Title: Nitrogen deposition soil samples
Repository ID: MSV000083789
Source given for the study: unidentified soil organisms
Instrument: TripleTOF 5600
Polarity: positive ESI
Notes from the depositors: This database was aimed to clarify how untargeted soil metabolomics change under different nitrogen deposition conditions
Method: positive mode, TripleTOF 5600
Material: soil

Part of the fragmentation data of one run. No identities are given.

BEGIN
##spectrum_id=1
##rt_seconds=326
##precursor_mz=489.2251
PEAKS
69.0339=2%
77.0389=3%
79.0555=3%
80.0505=4%
83.0491=3%
103.0544=2%
105.0703=100%
111.0460=2%
119.0488=13%
121.0662=4%
249.1133=14%
369.1679=3%
383.1494=3%
489.2209=6%
END

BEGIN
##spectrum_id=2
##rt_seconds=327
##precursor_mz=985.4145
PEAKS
105.0670=2%
226.0669=5%
286.1000=19%
346.1251=47%
346.6506=2%
406.1516=98%
406.1849=7%
406.6559=25%
406.6804=11%
409.1403=10%
599.2424=100%
599.7342=7%
599.7552=4%
END

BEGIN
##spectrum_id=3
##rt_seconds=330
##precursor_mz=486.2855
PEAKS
83.0840=11%
83.0925=7%
100.1135=100%
105.0694=6%
113.9500=12%
117.9376=6%
169.9658=38%
234.0026=42%
246.0693=9%
247.0052=46%
264.0779=5%
274.0596=34%
352.1259=16%
366.0362=28%
END

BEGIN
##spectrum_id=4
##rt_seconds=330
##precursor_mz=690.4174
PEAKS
105.0699=37%
121.0641=13%
147.0671=7%
267.1119=5%
267.1259=11%
281.1002=3%
283.1535=2%
349.1544=3%
387.1778=100%
389.1805=3%
404.2065=16%
404.2318=7%
409.1624=5%
END

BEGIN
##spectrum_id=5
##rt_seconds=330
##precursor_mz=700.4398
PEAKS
105.0704=21%
109.1017=4%
121.0656=8%
196.1651=3%
233.2277=4%
243.2137=10%
261.2202=16%
267.1199=5%
278.2452=24%
279.2314=38%
295.2481=4%
296.2589=100%
314.2719=15%
387.1837=17%
END

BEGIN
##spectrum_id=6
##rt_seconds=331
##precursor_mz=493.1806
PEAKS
77.0433=11%
107.0484=9%
135.0793=10%
145.0624=14%
163.0783=14%
181.0856=15%
193.0835=100%
207.0647=26%
233.1472=9%
298.1214=22%
310.1230=25%
313.1058=53%
475.1558=9%
493.1764=24%
END

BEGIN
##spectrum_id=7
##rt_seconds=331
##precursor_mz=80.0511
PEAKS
50.0186=5%
51.0260=9%
53.0418=32%
78.0354=11%
80.0512=100%
END

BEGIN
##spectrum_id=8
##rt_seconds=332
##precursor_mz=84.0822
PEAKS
41.0422=42%
42.0374=100%
43.0567=10%
43.0629=8%
57.9350=2%
END

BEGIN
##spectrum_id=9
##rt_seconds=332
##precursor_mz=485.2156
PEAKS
137.0610=13%
147.0471=14%
229.0911=14%
263.1137=26%
279.1028=15%
291.1036=45%
293.0702=29%
323.1167=57%
336.1012=17%
351.1216=45%
368.1144=22%
368.1320=17%
383.1376=51%
383.1525=100%
END

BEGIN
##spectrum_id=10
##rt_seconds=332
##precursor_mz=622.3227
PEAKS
351.1234=13%
368.1090=4%
383.1474=100%
485.2121=30%
485.2531=12%
569.3243=9%
END

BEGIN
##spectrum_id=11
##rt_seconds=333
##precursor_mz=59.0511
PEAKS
41.0433=11%
42.0139=9%
42.8932=3%
43.0217=100%
44.0287=5%
51.9962=2%
53.0046=2%
59.0513=10%
END

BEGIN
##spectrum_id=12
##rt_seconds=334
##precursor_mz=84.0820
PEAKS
41.0422=22%
42.0370=100%
43.0587=20%
57.9374=4%
END

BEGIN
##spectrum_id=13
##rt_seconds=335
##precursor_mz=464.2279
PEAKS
95.0482=2%
130.0394=9%
161.0592=4%
162.0659=13%
189.0455=2%
189.0552=5%
193.0842=13%
207.0399=4%
253.1003=5%
281.0838=100%
313.1049=53%
331.1223=6%
END

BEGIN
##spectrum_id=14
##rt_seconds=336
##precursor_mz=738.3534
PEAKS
69.0339=51%
155.0684=90%
205.1121=12%
241.1073=54%
259.1172=48%
327.1468=41%
345.1533=69%
431.1992=18%
463.2090=14%
463.2379=23%
517.2391=36%
635.3036=80%
721.3137=100%
738.3567=75%
END

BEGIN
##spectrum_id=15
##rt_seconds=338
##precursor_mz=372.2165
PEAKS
46.0689=16%
60.0871=6%
67.0539=10%
73.0488=22%
74.0512=32%
101.0598=8%
105.0722=6%
149.1294=14%
185.1181=11%
251.9647=31%
266.0234=32%
266.9899=29%
267.9960=100%
356.0607=59%
END

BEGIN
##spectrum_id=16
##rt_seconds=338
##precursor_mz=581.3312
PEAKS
234.1554=2%
313.1281=3%
337.1223=3%
383.2019=2%
487.2811=3%
529.3042=3%
550.8141=7%
559.3112=3%
559.3513=3%
559.8274=11%
572.8194=7%
573.3194=3%
573.3412=5%
581.3309=100%
END

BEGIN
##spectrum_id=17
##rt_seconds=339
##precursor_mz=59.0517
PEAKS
41.0426=11%
42.0148=11%
43.0217=100%
44.0294=6%
59.0496=11%
END

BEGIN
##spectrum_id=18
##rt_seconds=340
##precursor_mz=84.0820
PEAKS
41.0416=17%
42.0370=100%
43.0570=13%
53.0047=2%
57.9387=2%
68.0491=4%
END

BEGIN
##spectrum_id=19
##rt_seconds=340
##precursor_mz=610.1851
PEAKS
73.0462=12%
147.0668=6%
163.0759=6%
207.0271=4%
221.0850=25%
266.9944=9%
267.0125=6%
281.0493=26%
325.1031=15%
332.2232=5%
355.0681=100%
371.1152=10%
400.9856=12%
610.1779=53%
END

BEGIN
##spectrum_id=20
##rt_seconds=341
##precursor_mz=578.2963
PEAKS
85.0668=39%
137.0615=26%
161.0633=75%
177.0542=17%
219.0802=22%
247.0744=19%
277.0843=25%
289.0930=21%
292.0833=21%
307.0958=69%
325.1153=44%
327.1294=55%
339.1263=100%
441.1959=80%
END

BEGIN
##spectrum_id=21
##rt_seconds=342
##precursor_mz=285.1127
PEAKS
146.0398=16%
161.0573=17%
165.0699=96%
181.0720=25%
193.0666=20%
194.0772=15%
209.0602=15%
210.0709=50%
225.0855=34%
238.0622=58%
239.0609=17%
243.0630=17%
253.0829=100%
285.1125=25%
END

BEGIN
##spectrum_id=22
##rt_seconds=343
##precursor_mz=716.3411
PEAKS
105.0716=20%
121.0646=13%
131.0528=3%
209.0792=4%
267.1252=11%
295.2520=5%
312.2574=4%
330.1500=4%
330.1715=18%
369.1670=5%
387.1792=100%
404.1877=8%
404.2049=9%
404.2224=4%
END

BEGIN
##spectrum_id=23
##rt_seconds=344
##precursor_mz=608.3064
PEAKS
137.0606=7%
151.0379=26%
203.0701=37%
249.0739=10%
274.2735=13%
274.2876=8%
327.1158=17%
330.1763=11%
335.1308=26%
341.1061=29%
355.1203=36%
355.1406=9%
373.1296=100%
457.1871=59%
END

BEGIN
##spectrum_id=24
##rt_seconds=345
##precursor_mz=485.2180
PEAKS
113.0622=20%
179.0687=25%
185.1276=25%
219.1398=7%
263.1097=11%
291.1057=44%
299.2074=16%
301.1430=40%
323.1392=17%
368.1213=27%
383.1413=100%
383.1562=64%
393.1627=37%
439.3262=59%
END

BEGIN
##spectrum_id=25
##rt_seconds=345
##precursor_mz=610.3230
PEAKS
161.0621=28%
163.0757=20%
193.0863=54%
215.0684=17%
233.0793=27%
274.2745=100%
281.0529=14%
307.0949=28%
317.1397=80%
327.1160=14%
339.1263=44%
355.0703=58%
357.1374=21%
441.1914=38%
END

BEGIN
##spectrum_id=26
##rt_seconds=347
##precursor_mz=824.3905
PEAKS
69.0358=10%
155.0696=33%
241.1042=16%
259.1177=11%
274.2766=5%
327.1442=7%
345.1538=10%
377.1797=6%
431.1978=7%
463.2191=5%
517.2317=11%
807.3467=13%
807.3834=13%
824.3848=100%
END

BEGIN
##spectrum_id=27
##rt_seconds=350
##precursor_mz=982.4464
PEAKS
155.0701=12%
241.1085=9%
259.1205=4%
327.1452=8%
345.1568=10%
363.1633=4%
413.1842=5%
499.2090=8%
517.2244=8%
535.2274=6%
603.2575=5%
775.3481=4%
965.4362=3%
982.4465=100%
END

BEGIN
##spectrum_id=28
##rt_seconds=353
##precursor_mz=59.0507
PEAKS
41.0416=10%
42.0110=8%
42.0188=9%
43.0201=100%
43.0542=3%
44.0279=5%
53.0015=8%
59.0511=3%
END

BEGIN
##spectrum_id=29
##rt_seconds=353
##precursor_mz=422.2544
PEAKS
91.0546=4%
105.0709=2%
107.0517=32%
119.0839=8%
121.0684=10%
133.0659=100%
145.0630=24%
147.0838=16%
181.0892=22%
230.2487=18%
405.2365=5%
END

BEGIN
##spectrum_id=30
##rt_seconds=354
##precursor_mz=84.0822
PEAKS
41.0412=20%
42.0364=100%
43.0565=16%
57.9369=9%
68.0530=3%
END

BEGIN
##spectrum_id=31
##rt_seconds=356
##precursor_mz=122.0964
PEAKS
53.0402=7%
65.0408=10%
66.0454=11%
77.0392=36%
78.0338=7%
79.0548=41%
80.0512=16%
82.0660=5%
91.0581=5%
92.0480=6%
106.0658=60%
107.0732=34%
120.0785=12%
122.0951=100%
END

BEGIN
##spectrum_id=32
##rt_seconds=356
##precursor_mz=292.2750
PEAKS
56.0519=5%
58.0666=3%
71.0876=4%
75.0631=3%
88.0748=11%
89.0796=9%
90.0802=5%
118.0849=3%
122.0793=3%
123.0795=6%
242.2478=13%
243.2518=16%
244.2535=65%
292.2744=100%
END

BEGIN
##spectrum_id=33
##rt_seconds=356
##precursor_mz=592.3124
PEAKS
242.2504=3%
261.0930=7%
275.1144=3%
289.0896=3%
290.2731=13%
293.1164=4%
307.1065=6%
321.1111=8%
323.0875=5%
338.1153=9%
353.1401=100%
455.2024=27%
455.2203=14%
457.1962=5%
END

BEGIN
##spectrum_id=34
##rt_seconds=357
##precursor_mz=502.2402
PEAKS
88.0767=11%
137.0601=34%
161.0605=32%
199.0757=14%
231.0803=21%
248.0804=7%
259.0782=27%
263.1026=8%
276.0763=10%
291.0996=100%
292.1109=12%
323.1252=67%
351.1192=12%
383.1470=14%
END

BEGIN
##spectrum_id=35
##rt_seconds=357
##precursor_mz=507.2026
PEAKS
137.0604=10%
161.0589=6%
184.0494=5%
193.0891=6%
199.0807=6%
231.0770=7%
259.0757=6%
263.1089=6%
291.0997=26%
315.1217=10%
323.1270=20%
327.1191=100%
345.1000=9%
447.1850=5%
END

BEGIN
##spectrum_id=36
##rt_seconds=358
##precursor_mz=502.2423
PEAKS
119.0873=10%
137.0600=28%
161.0578=34%
199.0731=14%
203.0848=7%
231.0805=18%
259.0764=18%
260.0809=29%
263.1030=12%
276.0778=21%
291.1021=100%
323.1253=64%
383.1516=12%
425.1983=17%
END

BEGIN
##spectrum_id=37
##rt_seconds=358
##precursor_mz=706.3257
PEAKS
69.0353=16%
155.0709=45%
241.1084=17%
259.1198=7%
290.2713=12%
291.2718=14%
292.2771=5%
327.1466=13%
345.1541=11%
413.1823=11%
431.1872=13%
689.2805=7%
689.3043=12%
706.3276=100%
END

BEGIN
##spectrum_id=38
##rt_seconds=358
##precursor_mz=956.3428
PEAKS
121.0665=78%
281.1077=15%
367.1358=10%
525.1260=17%
543.1251=25%
663.1771=87%
681.2046=16%
711.2719=21%
711.2996=35%
783.2418=12%
801.2122=12%
801.2394=100%
939.3160=57%
939.3613=18%
END

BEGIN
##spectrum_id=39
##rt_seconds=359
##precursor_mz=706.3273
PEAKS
69.0357=15%
155.0712=43%
241.1058=18%
259.1172=5%
290.2685=46%
291.2724=34%
292.2761=14%
327.1406=14%
345.1550=11%
413.1802=7%
431.1866=12%
517.2245=5%
689.2939=18%
706.3267=100%
END

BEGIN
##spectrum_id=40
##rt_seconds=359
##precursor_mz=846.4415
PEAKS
119.0866=24%
135.0812=8%
281.1394=9%
295.1165=2%
397.2015=2%
415.2113=100%
432.2392=23%
END

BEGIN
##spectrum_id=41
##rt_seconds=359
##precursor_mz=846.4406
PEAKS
119.0861=25%
135.0814=10%
281.1388=13%
295.1171=4%
397.2009=4%
415.2103=100%
416.2186=4%
432.2370=24%
END

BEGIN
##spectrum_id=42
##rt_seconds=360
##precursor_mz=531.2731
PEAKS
91.0547=3%
119.0856=100%
133.0647=14%
135.0788=2%
235.1540=3%
243.1048=2%
263.1263=8%
397.1939=3%
411.1874=3%
531.2700=16%
END

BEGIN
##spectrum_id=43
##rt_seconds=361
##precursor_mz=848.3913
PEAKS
119.0866=38%
120.0901=15%
135.0817=11%
136.0846=4%
281.1389=9%
282.1420=7%
415.2115=64%
416.2148=100%
417.2175=66%
432.2354=12%
433.2411=24%
434.1873=6%
434.2424=17%
641.2842=3%
END

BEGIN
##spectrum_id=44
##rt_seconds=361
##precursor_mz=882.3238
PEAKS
119.0876=57%
135.0834=26%
274.0278=23%
282.1438=36%
334.0577=31%
415.2117=62%
416.2111=78%
417.2222=42%
434.1851=29%
468.1225=81%
468.2837=20%
528.1534=28%
748.2454=38%
882.3212=100%
END

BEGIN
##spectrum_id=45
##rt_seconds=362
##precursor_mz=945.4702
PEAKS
119.0848=26%
133.0664=8%
135.0810=4%
235.1583=6%
263.1264=4%
281.1418=4%
397.2052=14%
411.1784=9%
411.2010=3%
415.2084=26%
437.1914=7%
453.1809=3%
531.1207=6%
531.2751=100%
END

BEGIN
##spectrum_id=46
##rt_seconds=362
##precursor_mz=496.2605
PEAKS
80.0510=100%
81.0542=21%
91.0585=5%
119.0867=34%
120.0897=18%
121.0908=6%
135.0805=10%
295.1209=2%
417.2166=20%
417.2412=7%
438.1828=3%
END

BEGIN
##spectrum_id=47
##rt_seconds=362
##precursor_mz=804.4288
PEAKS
107.0884=2%
119.0858=27%
133.0648=2%
135.0795=8%
281.1426=8%
295.1158=4%
390.2341=3%
397.2029=2%
415.2101=100%
432.2388=21%
741.3860=3%
END

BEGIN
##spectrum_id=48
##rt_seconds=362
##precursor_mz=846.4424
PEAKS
119.0864=24%
135.0815=9%
281.1395=11%
295.1191=3%
397.2018=3%
415.2104=100%
432.2374=25%
END

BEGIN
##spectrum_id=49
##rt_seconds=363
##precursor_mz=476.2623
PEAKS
107.0877=13%
111.0438=5%
119.0857=100%
120.0910=2%
133.0618=2%
135.0818=34%
136.0827=2%
281.1385=8%
415.2129=32%
END

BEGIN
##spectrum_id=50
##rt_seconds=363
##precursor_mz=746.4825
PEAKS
87.0450=3%
107.0903=3%
119.0861=30%
135.0806=8%
281.1382=11%
295.1229=4%
332.2251=4%
332.2769=16%
415.2108=100%
416.2165=8%
417.2125=3%
432.2407=34%
437.1931=14%
437.2135=4%
END

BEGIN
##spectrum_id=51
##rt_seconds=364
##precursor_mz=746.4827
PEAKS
119.0858=27%
135.0816=7%
277.1090=2%
281.1388=10%
332.2155=4%
332.2812=20%
397.2020=6%
415.2104=100%
416.2158=7%
432.2359=19%
437.1959=10%
END

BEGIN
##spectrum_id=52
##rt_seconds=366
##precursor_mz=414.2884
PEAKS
71.0526=5%
107.0489=8%
119.0878=60%
163.1129=14%
219.1759=30%
267.1230=100%
285.1301=12%
285.1388=55%
318.1819=10%
323.1785=15%
323.1925=5%
327.1775=30%
341.2055=35%
379.2554=5%
END

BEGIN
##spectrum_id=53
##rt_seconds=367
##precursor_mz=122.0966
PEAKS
51.0256=3%
53.0431=6%
66.0483=5%
77.0396=40%
79.0554=40%
80.0513=4%
81.0722=4%
92.0495=7%
92.0623=3%
94.0673=4%
106.0656=42%
107.0743=22%
120.0798=10%
122.0982=100%
END

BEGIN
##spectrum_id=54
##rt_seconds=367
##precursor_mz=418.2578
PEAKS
46.0690=98%
55.0552=5%
101.0604=32%
105.0718=15%
129.0585=24%
183.1001=95%
201.1135=100%
418.2586=65%
END

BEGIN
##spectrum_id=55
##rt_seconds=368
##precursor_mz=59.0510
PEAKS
41.0417=3%
42.0191=5%
43.0212=100%
44.0270=6%
53.0026=6%
59.0506=3%
END

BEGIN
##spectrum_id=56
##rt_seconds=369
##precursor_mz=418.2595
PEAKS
46.0691=81%
55.0582=5%
101.0620=28%
111.0416=37%
119.0829=27%
129.0557=100%
183.1009=10%
201.1103=10%
372.2047=41%
401.2095=42%
418.2575=29%
END

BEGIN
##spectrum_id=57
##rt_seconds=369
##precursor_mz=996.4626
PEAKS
155.0718=11%
241.1030=7%
367.1457=7%
413.1844=9%
431.1967=8%
539.2169=9%
603.2607=13%
679.2653=8%
689.3161=8%
797.2935=14%
797.3420=18%
893.4011=11%
979.4564=13%
996.4695=100%
END

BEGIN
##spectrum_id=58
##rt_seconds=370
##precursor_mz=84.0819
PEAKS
41.0429=18%
42.0369=100%
43.0567=10%
57.9354=7%
END

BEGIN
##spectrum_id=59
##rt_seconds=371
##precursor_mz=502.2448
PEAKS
137.0595=21%
161.0605=27%
199.0780=15%
203.0963=12%
231.0783=19%
259.0792=7%
260.0857=18%
263.1064=8%
276.0828=25%
291.0999=100%
292.1039=8%
323.1291=83%
351.1311=12%
383.1469=25%
END

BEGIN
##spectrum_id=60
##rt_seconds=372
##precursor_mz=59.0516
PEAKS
41.0390=4%
42.0132=10%
43.0202=100%
53.0053=2%
59.0492=3%
END

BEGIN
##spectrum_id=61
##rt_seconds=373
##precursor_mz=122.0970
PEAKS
53.0389=13%
65.0417=13%
77.0396=38%
78.0309=6%
79.0539=37%
80.0482=9%
81.0710=6%
91.0521=14%
92.0478=9%
93.0562=7%
106.0641=32%
107.0720=21%
120.0777=10%
122.0940=100%
END

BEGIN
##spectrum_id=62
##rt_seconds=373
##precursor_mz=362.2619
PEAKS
67.0569=8%
81.0702=15%
95.0888=10%
101.0593=15%
109.1041=18%
111.0432=21%
121.1030=7%
127.1078=11%
129.0555=15%
173.0791=22%
175.1431=13%
181.1567=14%
217.1911=30%
345.1551=100%
END

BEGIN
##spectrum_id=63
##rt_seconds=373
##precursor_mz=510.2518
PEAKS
105.0724=6%
107.0508=45%
133.0634=25%
138.0663=13%
145.0635=59%
163.0790=100%
177.0521=14%
181.0826=44%
END

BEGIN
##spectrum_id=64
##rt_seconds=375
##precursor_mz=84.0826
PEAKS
41.0429=12%
42.0374=100%
43.0571=13%
53.0054=3%
57.9371=7%
END

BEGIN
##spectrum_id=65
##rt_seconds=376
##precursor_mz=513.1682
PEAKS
195.0426=6%
513.1647=100%
END

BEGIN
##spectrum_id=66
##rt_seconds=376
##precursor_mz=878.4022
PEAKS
69.0338=7%
155.0699=30%
241.1068=11%
259.1186=7%
327.1388=15%
345.1646=10%
413.1695=4%
413.1860=5%
431.1945=7%
499.2135=14%
517.2335=9%
603.2597=4%
861.3636=7%
878.3930=100%
END

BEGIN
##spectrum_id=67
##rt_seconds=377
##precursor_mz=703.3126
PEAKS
229.1155=9%
291.1060=15%
314.2749=17%
319.0983=17%
332.1124=14%
375.1379=30%
390.2253=27%
391.2465=15%
452.1167=12%
499.1776=65%
583.2269=100%
583.2673=33%
601.2540=19%
643.3434=20%
END

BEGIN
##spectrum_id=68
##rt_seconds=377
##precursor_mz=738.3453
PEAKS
177.0508=15%
215.0765=22%
291.1040=14%
297.1099=14%
305.1046=17%
319.1013=18%
375.1240=26%
467.1401=51%
481.1585=29%
499.1844=96%
583.2021=11%
583.2387=100%
703.3105=14%
721.3264=17%
END

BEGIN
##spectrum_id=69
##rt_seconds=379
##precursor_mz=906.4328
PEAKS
46.0657=1%
155.0731=8%
241.1091=2%
327.1501=5%
899.2908=2%
899.3369=25%
899.3907=10%
903.5764=9%
906.4238=100%
END

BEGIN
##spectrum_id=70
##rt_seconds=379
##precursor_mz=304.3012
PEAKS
58.0669=11%
65.0398=4%
91.0545=100%
212.2357=49%
304.2969=71%
END

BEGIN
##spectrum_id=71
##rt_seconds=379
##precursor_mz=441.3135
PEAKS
91.0554=8%
107.0841=11%
121.0644=6%
183.1141=7%
209.1345=8%
235.1394=11%
247.0837=8%
307.1003=9%
395.1727=7%
406.2386=14%
423.3223=11%
423.3867=16%
423.4176=7%
441.3138=100%
END

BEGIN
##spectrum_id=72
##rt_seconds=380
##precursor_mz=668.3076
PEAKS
145.0293=17%
161.0617=38%
163.0818=7%
177.0551=23%
179.0713=35%
193.0827=100%
199.0720=16%
278.2427=34%
291.0893=15%
359.3233=16%
393.1733=52%
425.1836=6%
425.2010=30%
457.2210=6%
END

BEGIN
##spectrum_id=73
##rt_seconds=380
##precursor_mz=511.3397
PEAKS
107.0454=6%
120.0795=10%
121.0862=4%
171.1526=4%
220.1477=6%
248.1493=12%
267.1448=9%
268.1502=6%
296.1389=12%
394.2133=9%
395.2208=24%
466.2961=5%
494.2824=31%
511.3400=100%
END

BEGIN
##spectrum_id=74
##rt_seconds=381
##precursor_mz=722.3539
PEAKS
157.0663=15%
185.0576=27%
187.0794=11%
189.0862=17%
215.0700=18%
217.0831=28%
297.1151=17%
317.1269=15%
345.1129=12%
451.1484=30%
483.1725=100%
501.1885=30%
585.2492=62%
603.2363=57%
END

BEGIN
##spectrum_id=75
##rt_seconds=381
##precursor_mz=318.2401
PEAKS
41.0413=53%
79.0546=98%
81.0703=50%
91.0523=40%
95.0843=81%
135.1221=32%
145.0966=100%
147.1162=34%
265.2450=45%
END

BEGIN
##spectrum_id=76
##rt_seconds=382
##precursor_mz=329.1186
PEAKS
67.0541=7%
69.0725=6%
79.0538=13%
98.9853=64%
119.0844=22%
215.0867=16%
230.1139=13%
286.1058=11%
294.2051=8%
301.1135=8%
301.1328=29%
312.1139=16%
313.0965=12%
314.0944=100%
END

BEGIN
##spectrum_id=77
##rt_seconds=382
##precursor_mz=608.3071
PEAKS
131.0941=10%
159.1170=11%
163.0756=44%
175.0759=100%
177.0586=11%
187.0717=29%
243.2106=22%
278.2404=19%
278.2562=19%
279.1569=19%
289.1360=15%
295.2235=20%
355.1026=40%
355.1179=48%
END

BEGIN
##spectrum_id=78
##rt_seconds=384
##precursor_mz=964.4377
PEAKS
69.0349=4%
155.0716=17%
241.1088=12%
259.1172=3%
327.1451=14%
345.1565=5%
413.1779=5%
431.1837=2%
499.2176=4%
517.2355=3%
585.2426=5%
603.2593=8%
689.3041=2%
964.4420=100%
END

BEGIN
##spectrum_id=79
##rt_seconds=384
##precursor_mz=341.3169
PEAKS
46.0681=42%
81.0742=74%
91.0543=69%
93.0776=40%
95.0828=40%
119.0893=57%
133.0992=54%
137.1310=36%
152.0639=51%
187.1442=43%
228.0894=63%
261.2184=100%
323.2622=56%
324.2611=56%
END

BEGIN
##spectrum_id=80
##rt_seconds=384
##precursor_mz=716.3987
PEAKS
161.1309=11%
163.0667=6%
278.2461=11%
513.2802=10%
530.1670=40%
531.2961=50%
645.3519=33%
663.3654=100%
681.3629=34%
END

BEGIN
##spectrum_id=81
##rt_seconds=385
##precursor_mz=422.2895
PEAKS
105.0699=13%
107.0484=16%
119.0916=6%
122.1045=4%
133.0664=24%
145.0652=5%
149.0218=13%
163.0770=7%
181.0911=13%
193.0490=22%
215.1375=8%
256.2513=9%
256.2658=46%
422.2869=100%
END

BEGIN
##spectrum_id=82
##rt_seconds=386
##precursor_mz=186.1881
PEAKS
56.9463=11%
84.9596=100%
97.9706=15%
102.0919=29%
125.9861=4%
END

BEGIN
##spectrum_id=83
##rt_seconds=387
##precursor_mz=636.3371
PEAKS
199.1805=10%
229.0831=4%
277.1588=3%
319.0975=6%
323.0998=3%
323.1201=3%
336.1050=3%
350.1329=6%
351.1300=3%
368.1193=4%
383.1501=100%
383.1767=3%
485.2216=43%
END

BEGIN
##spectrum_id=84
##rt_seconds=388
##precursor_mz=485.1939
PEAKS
69.0343=41%
213.0561=23%
219.1029=21%
293.0847=34%
299.0957=32%
323.1287=33%
337.1195=29%
367.1246=25%
368.1307=50%
383.1489=100%
383.1721=21%
385.1331=23%
471.1706=60%
485.1973=78%
END

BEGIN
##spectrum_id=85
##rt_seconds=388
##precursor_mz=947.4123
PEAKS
69.0351=23%
155.0702=100%
241.1066=59%
259.1194=30%
327.1461=68%
345.1560=27%
413.1768=31%
431.1876=33%
499.2141=38%
517.2285=33%
671.3029=19%
689.3035=41%
775.3459=17%
947.4142=90%
END

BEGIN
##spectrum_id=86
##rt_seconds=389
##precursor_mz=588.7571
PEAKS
55.0570=12%
83.0501=100%
97.0306=10%
101.0604=15%
127.0413=11%
209.0799=20%
227.0931=71%
245.1035=48%
246.0992=9%
309.1324=12%
327.1440=59%
471.2003=9%
489.1977=11%
489.2252=8%
END

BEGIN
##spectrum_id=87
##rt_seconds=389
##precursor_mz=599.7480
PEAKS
55.0571=12%
83.0504=100%
97.0296=17%
101.0597=18%
227.0922=55%
327.1438=56%
336.0985=15%
399.1145=14%
409.1471=11%
425.1143=28%
426.1190=15%
499.1610=12%
499.6684=37%
529.1910=14%
END

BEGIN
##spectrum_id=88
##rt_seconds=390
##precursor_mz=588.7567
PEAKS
55.0565=11%
81.0351=18%
83.0496=100%
97.0288=12%
101.0608=19%
109.0286=7%
127.0390=9%
209.0845=18%
227.0917=71%
245.0989=53%
309.1295=11%
327.1431=56%
471.1932=12%
489.1967=11%
END

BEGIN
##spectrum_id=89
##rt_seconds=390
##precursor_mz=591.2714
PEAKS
83.0499=68%
97.0285=14%
101.0601=11%
227.0901=52%
237.1046=10%
265.0918=10%
291.1105=12%
309.1362=11%
313.0750=22%
327.1433=19%
349.1179=26%
409.1359=100%
428.1570=10%
591.2782=18%
END

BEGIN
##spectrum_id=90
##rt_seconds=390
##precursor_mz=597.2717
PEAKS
55.0569=9%
83.0508=100%
97.0292=7%
101.0609=16%
127.0399=9%
209.0809=21%
227.0920=81%
245.1029=59%
309.1312=14%
327.1445=70%
453.1732=11%
471.1817=13%
489.1973=36%
507.2084=9%
END

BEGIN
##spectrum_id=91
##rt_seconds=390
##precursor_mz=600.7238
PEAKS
55.0561=22%
83.0501=100%
97.0278=17%
101.0614=17%
127.0403=16%
227.0913=30%
228.0932=22%
309.1628=21%
327.1435=36%
328.1453=16%
411.1239=21%
426.1136=15%
500.6672=53%
600.7249=16%
END
